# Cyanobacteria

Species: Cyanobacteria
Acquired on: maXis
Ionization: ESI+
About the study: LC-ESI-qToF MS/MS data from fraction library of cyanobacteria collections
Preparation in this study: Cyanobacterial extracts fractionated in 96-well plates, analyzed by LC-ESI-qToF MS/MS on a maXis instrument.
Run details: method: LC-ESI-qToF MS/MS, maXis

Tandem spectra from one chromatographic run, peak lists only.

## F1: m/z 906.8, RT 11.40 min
159.0 27
227.0 100
362.9 30
498.9 18
575.3 19
576.3 28
634.9 22
661.3 17
903.6 27
904.6 17

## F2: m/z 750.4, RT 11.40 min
159.0 10
227.0 10
693.4 8
694.4 8
709.4 100
710.4 27
711.4 30
712.4 16
746.8 13
747.8 19

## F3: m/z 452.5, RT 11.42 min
193.8 4
216.9 4
228.3 5
229.3 3
318.9 4
362.9 4
449.2 5
452.3 7
452.5 100
452.8 3

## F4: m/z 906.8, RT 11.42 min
159.0 23
227.0 100
362.9 39
430.9 22
575.3 33
634.9 38
661.3 33
702.9 24
903.6 56
904.6 54

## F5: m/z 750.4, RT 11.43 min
227.0 27
362.9 16
447.9 12
709.4 100
710.4 39
711.4 34
712.4 56
746.9 20
747.8 28
748.7 12

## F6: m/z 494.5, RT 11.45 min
147.1 2
227.0 18
242.3 2
270.3 2
343.1 2
362.9 5
431.0 2
463.2 2
492.5 3
494.6 100

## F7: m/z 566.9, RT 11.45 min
159.0 59
227.0 100
228.0 15
294.9 33
362.9 57
363.9 15
364.9 13
430.9 93
564.7 14
566.6 31

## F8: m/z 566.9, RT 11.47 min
91.0 15
159.0 31
227.0 100
228.0 15
282.3 18
294.9 31
362.9 81
430.9 71
520.6 16
566.6 20

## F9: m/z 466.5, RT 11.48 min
130.0 14
227.0 11
252.9 9
427.2 10
463.3 9
464.5 14
464.5 14
466.3 15
466.5 100
466.8 9

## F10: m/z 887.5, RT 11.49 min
227.0 11
294.9 10
382.4 10
459.2 12
473.2 10
515.2 14
575.3 71
576.3 13
609.3 18
887.6 100

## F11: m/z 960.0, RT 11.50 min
204.4 11
226.9 22
294.9 13
352.9 12
362.9 11
412.7 10
430.9 14
480.5 100
481.5 34
611.8 9

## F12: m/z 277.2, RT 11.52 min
73.7 7
125.1 8
166.7 7
178.1 9
199.6 8
216.9 8
248.1 8
277.1 8
277.1 19
277.2 100
